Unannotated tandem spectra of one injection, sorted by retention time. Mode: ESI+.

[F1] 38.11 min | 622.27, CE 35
534.32 5
561.42 19
562.24 100
563.26 3
590.22 9
593.57 5
594.31 31

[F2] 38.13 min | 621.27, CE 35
533.28 5
561.24 100
562.35 6
589.20 9
593.29 28

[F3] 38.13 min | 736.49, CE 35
595.34 100

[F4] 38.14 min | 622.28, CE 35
534.35 4
561.40 18
562.25 100
563.21 3
590.21 10
593.51 6
594.29 27

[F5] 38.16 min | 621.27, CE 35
533.25 4
561.21 100
562.23 6
589.17 10
593.27 29

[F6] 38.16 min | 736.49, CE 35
595.31 100

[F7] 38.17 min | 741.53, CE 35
600.33 100

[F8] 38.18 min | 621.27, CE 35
533.28 4
561.27 100
562.35 7
589.24 7
593.23 25

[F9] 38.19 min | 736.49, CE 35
595.32 100

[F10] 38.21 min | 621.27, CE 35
533.25 5
561.19 100
562.21 7
589.18 10
593.25 26

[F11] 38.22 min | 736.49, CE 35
595.31 100

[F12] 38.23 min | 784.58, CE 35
319.40 27
377.36 46
500.86 25
501.58 34
502.48 19
503.45 39
504.34 52
520.33 24
522.19 33
542.35 24
553.28 76
575.04 38
580.32 21
599.39 59
604.59 17
643.61 100
646.02 17
697.09 27
698.33 28
738.14 20
739.86 23
766.13 28

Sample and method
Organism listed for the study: Spinacia oleracea
Acquired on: LTQ-FT (Thermo Fisher Scientific)
Sample: tissue: leaf; organism: Spinacia oleracea; cultivar: Kurohaminstarland
Data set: Comparison of leaf metabolites among spinach varieties
